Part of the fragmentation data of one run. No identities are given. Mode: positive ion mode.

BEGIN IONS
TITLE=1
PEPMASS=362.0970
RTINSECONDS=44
261.0333 999
98.9752 937
170.9954 856
85.0279 821
243.0171 679
182.9943 639
158.9954 552
182.0298 492
191.0328 428
272.0649 358
281.0663 336
321.0446 327
127.0365 308
97.0280 287
109.0279 286
165.0612 281
98.0279 253
110.9794 250
69.0351 242
201.0042 233
155.0239 182
81.0333 180
145.0461 176
131.0152 167
57.0364 165
124.9922 163
87.0427 153
140.9886 152
362.0931 139
146.0216 132
99.0423 109
200.0414 103
73.0248 93
124.0093 81
45.0358 73
87.0291 68
END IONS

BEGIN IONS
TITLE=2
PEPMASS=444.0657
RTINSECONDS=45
444.0670 999
243.0174 636
261.0278 480
182.9956 441
98.9755 437
158.9956 429
282.0146 355
381.0678 184
201.0064 182
381.0903 130
170.9948 121
140.9864 105
124.9914 91
143.0007 79
110.9741 76
152.9845 73
231.0172 64
221.9972 54
321.0569 51
263.9999 37
321.0328 27
56.9663 23
68.9664 20
101.9506 19
END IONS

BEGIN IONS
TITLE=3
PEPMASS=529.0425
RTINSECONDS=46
365.1043 999
466.0540 535
183.9526 304
113.0032 120
243.0200 117
444.0749 95
187.0344 62
346.0067 55
END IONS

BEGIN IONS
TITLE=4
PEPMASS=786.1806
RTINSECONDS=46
444.0645 999
786.1867 369
723.1882 209
381.0632 152
261.0294 88
321.0458 69
282.0098 52
365.1028 50
603.1423 37
441.0932 36
243.0185 35
END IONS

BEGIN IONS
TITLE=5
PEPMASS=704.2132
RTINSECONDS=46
163.0613 999
362.1599 925
360.1492 640
361.1464 606
326.1200 576
362.0944 571
360.1634 356
533.1481 346
145.0516 271
533.1797 260
127.0381 254
281.0685 251
85.0294 242
444.0688 237
325.1061 237
361.1597 214
325.1182 203
327.1287 170
444.0971 158
182.0734 101
147.0553 91
146.0516 91
164.0606 72
327.0975 68
165.0676 48
97.0300 37
END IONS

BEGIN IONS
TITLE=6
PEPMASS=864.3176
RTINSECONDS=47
522.2023 999
325.1071 590
505.1406 324
145.0432 236
163.0584 206
505.1924 155
343.1291 107
204.0861 99
343.1074 43
END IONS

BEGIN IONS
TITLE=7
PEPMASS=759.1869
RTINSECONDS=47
723.1815 999
381.0667 519
417.0441 462
261.0276 277
441.0945 238
579.0809 132
163.0573 90
243.0185 85
417.0721 72
759.1898 65
723.2309 63
365.0995 60
321.0401 56
127.0359 35
END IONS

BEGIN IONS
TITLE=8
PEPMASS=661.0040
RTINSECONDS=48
545.0010 999
517.9932 787
482.0150 369
365.1082 339
545.0451 240
545.0208 218
563.0291 200
93.0499 162
444.0548 158
361.9777 142
359.0031 142
606.1161 138
259.9374 136
261.0398 121
318.9837 100
319.0713 100
243.0207 87
361.9610 71
301.9561 65
271.9484 62
381.0774 55
365.0912 54
187.0505 51
479.0464 41
259.9485 30
END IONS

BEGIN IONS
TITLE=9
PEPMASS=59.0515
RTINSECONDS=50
43.0197 999
59.0486 157
44.0301 104
41.0426 82
42.0122 58
END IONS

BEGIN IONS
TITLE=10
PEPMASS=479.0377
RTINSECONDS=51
479.0373 999
316.9851 638
256.9634 207
201.0079 120
182.9948 115
220.9459 108
226.9458 97
143.0036 96
158.9967 81
196.9380 79
238.9504 75
98.9761 72
140.9852 67
381.0711 63
298.9717 56
263.0526 52
196.9506 51
243.0091 50
219.0221 48
280.9699 41
261.0394 39
110.9745 38
136.9281 38
208.9390 35
178.9298 32
365.1093 31
128.9865 27
261.0291 26
167.0286 21
END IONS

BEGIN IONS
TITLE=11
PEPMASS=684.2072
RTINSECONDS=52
684.2118 999
325.1188 689
163.0605 443
429.0773 408
145.0470 223
429.1028 144
341.0135 128
127.0389 78
221.0901 69
207.0253 67
85.0300 43
73.0466 40
END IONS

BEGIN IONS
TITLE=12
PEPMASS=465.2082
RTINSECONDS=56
465.2013 999
303.1556 904
235.1099 180
98.0603 107
250.1116 101
176.0756 71
218.0797 61
188.0938 57
162.0950 56
238.1062 45
116.0714 45
99.0447 44
285.1418 41
429.1812 40
222.1058 29
203.1379 28
END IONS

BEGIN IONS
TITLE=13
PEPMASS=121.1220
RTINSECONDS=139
43.0562 999
41.0418 780
77.0385 101
61.0676 76
END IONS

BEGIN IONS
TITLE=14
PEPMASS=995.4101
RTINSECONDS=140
177.0760 999
353.1463 389
561.2435 223
159.0649 190
339.1239 139
370.1663 109
529.1868 87
529.2258 87
529.2030 43
99.0416 37
END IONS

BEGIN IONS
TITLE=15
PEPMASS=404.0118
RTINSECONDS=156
132.1019 999
404.0169 380
192.9586 112
207.0346 72
281.0516 68
324.0508 56
238.0388 48
312.0236 44
58.0655 43
223.0650 33
END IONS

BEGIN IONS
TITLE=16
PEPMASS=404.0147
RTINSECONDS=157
132.1012 999
404.0206 614
324.0634 155
226.0807 121
261.0454 74
235.0583 71
207.1454 66
207.0322 66
190.9626 48
59.0746 40
192.9635 32
END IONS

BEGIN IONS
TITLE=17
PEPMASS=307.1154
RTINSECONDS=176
307.1197 999
117.0882 148
205.8973 131
140.9137 108
84.9627 105
79.0539 81
68.0546 38
END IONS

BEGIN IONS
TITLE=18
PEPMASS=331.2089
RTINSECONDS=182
331.2085 999
98.9836 503
230.8886 182
176.9926 148
84.9609 126
285.1220 87
80.9736 46
156.8921 43
46.0715 23
135.0777 20
END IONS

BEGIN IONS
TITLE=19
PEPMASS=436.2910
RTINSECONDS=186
436.2906 999
87.0456 330
350.2523 160
149.0207 60
418.1499 37
178.0461 33
150.0496 30
167.0690 16
147.0452 15
END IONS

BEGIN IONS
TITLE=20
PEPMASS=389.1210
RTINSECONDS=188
356.0703 999
281.0439 522
255.1775 398
151.0733 383
355.0775 352
152.0662 307
267.9911 306
73.0490 266
191.0778 258
356.0860 235
107.0530 193
191.0651 172
250.9724 99
214.9145 91
151.0377 77
131.0841 71
121.0661 69
95.0892 61
END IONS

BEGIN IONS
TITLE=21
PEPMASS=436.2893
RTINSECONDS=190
436.2904 999
87.0441 278
350.2498 163
149.0230 101
182.0525 32
43.0217 23
178.0516 18
158.0529 17
220.0656 15
157.0858 13
46.0677 12
226.0894 10
END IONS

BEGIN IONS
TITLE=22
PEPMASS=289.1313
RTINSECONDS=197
289.1296 999
257.1078 674
258.1136 248
256.0985 235
271.1267 204
259.1261 162
243.1048 133
269.1042 89
183.0621 42
271.0449 38
176.9593 31
201.8898 22
84.9644 21
END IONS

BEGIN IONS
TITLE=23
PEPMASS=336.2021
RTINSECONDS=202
46.0686 999
101.0588 468
215.9356 315
153.0678 265
84.9598 247
142.9557 192
133.0295 123
336.2033 98
88.0767 50
80.0524 48
END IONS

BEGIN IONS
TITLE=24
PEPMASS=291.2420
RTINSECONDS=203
291.2420 999
274.2197 918
246.2239 332
120.0805 321
101.0596 225
176.1436 215
107.0735 168
84.9610 80
91.0519 71
175.0652 66
81.0692 50
134.0945 43
121.0878 41
206.0898 36
174.0915 33
163.1326 32
162.1239 32
END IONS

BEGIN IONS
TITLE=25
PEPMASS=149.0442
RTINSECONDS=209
133.0139 999
65.0403 935
115.0038 684
121.0286 436
93.0337 379
75.0265 274
73.0475 234
71.0321 115
43.0043 113
104.9857 111
45.0174 106
149.0443 70
121.0456 55
84.9610 53
44.9799 48
56.9658 43
46.9956 39
133.0832 33
109.0284 30
END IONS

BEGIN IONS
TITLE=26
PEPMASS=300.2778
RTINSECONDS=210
58.0670 999
140.1420 885
300.2748 525
235.1658 432
209.1507 279
275.1968 137
89.0605 120
263.7316 119
261.1837 98
264.2317 93
153.0891 91
165.0928 82
133.0851 73
123.1158 71
283.1771 70
275.2232 63
177.1077 51
282.0780 48
171.1256 46
55.0561 45
134.0748 44
251.9815 40
45.0402 36
83.0480 35
141.1458 34
283.1909 32
205.1181 32
266.0086 31
265.1385 31
END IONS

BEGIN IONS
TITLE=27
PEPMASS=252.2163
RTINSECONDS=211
46.0680 999
206.0008 150
189.9706 137
172.9916 89
114.9530 78
130.9268 72
160.8908 53
196.0619 44
190.9744 43
100.9868 42
89.0612 39
151.0986 39
122.0582 35
207.9698 30
207.9922 30
END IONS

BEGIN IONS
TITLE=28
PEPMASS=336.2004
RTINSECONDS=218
46.0679 999
336.2039 131
69.0336 130
318.1765 68
295.1904 49
101.0600 48
87.0444 44
80.0518 42
119.0699 41
130.1592 32
123.1138 32
END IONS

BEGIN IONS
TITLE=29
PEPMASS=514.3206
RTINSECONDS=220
207.1591 999
224.1857 231
205.1073 209
145.1170 156
355.0941 153
89.0615 145
151.0988 140
291.1476 111
87.0419 45
END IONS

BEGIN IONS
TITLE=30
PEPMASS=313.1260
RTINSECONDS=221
313.1256 999
209.0778 291
145.0304 162
213.0702 72
91.0556 60
175.0771 48
117.0366 44
107.0838 28
213.0800 26
89.0580 25
177.0450 24
145.1009 22
177.0543 18
91.0630 17
267.0902 15
195.0817 13
END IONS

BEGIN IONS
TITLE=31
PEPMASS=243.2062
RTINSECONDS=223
46.0686 999
198.1491 218
181.1219 185
111.9678 182
135.1147 160
163.1138 132
84.9618 95
79.0559 92
69.0674 86
67.0603 56
93.0686 33
END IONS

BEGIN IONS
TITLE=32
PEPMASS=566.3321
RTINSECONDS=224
566.3271 999
110.0722 273
548.3035 138
449.2381 100
538.3362 82
225.0940 80
407.1971 72
407.2157 72
163.1057 60
208.0672 51
225.1005 35
197.1001 33
72.0794 20
114.1224 13
END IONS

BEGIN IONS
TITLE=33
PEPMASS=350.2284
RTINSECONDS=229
350.2294 999
332.2294 278
248.8925 160
162.1115 130
70.0659 85
84.9618 47
END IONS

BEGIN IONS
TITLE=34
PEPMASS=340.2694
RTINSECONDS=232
295.2132 999
46.0673 634
340.2724 326
89.0614 310
91.0615 193
333.2022 185
307.1779 177
95.0459 99
56.9648 95
239.1474 78
124.9867 57
87.0438 47
END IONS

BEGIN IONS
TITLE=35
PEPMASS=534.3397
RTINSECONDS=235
534.3345 999
435.2692 205
336.1980 184
318.1890 128
237.1329 126
506.3398 111
110.0705 99
199.1459 90
164.1203 76
364.1907 74
489.3144 63
209.1422 59
298.2135 53
390.2630 49
220.1116 39
72.0821 38
171.1478 32
474.1757 27
247.1242 26
239.1234 25
407.2670 25
407.2955 25
319.1916 22
291.1783 21
109.0993 17
364.2175 16
318.2145 15
138.0712 10
499.2234 9
499.2581 9
493.2108 9
463.2379 9
265.1364 7
263.1851 7
END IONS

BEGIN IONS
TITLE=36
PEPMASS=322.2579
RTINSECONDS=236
322.2585 999
230.2127 766
132.1005 197
45.0368 66
202.8993 65
248.0695 49
210.1346 40
174.0694 37
305.0932 37
234.2095 32
130.9234 32
128.8950 32
118.0882 30
189.0917 29
46.0703 28
57.0737 26
88.0763 26
84.9586 26
72.0822 24
END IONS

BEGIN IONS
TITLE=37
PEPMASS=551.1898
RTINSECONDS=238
551.1950 999
310.0825 613
309.0891 612
223.0583 347
277.0787 258
329.1279 140
325.1069 140
249.0885 122
201.0638 110
177.0561 103
133.0637 89
311.1025 68
237.1278 60
180.0807 52
175.0349 51
137.0631 45
END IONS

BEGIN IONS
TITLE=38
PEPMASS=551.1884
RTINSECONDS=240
551.1846 999
325.1062 654
133.0661 285
223.0614 271
157.0678 247
219.0685 210
167.0661 204
309.0757 194
355.1230 193
175.0387 188
311.0914 139
473.1165 137
447.1119 133
310.0900 111
497.1520 105
233.9899 96
337.0975 87
337.1157 87
307.0971 83
259.0902 76
498.2090 70
191.0701 65
180.0807 63
177.0551 63
167.0739 61
365.1721 60
309.1264 55
251.1123 50
231.0844 48
159.1185 40
208.0339 23
END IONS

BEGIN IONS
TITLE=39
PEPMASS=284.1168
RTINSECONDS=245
238.1115 999
89.0571 219
256.1327 158
180.0599 114
109.9876 111
220.1023 84
81.9655 77
208.0942 71
46.0677 67
239.1416 66
133.0872 49
45.0392 47
236.0968 43
218.0869 42
84.9587 39
182.0868 38
73.0343 36
73.0299 30
END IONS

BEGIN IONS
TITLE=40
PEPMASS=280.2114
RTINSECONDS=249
150.0255 999
149.0208 835
46.0676 473
57.0699 121
122.0281 76
131.0817 53
93.0356 50
106.0740 47
66.0462 47
121.0267 44
94.0384 33
77.0394 30
END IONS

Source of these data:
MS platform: TripleTOF 5600
Study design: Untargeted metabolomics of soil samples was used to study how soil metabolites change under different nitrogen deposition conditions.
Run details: method: positive mode, TripleTOF 5600; run type: pooled QC
Dataset: Nitrogen deposition soil samples
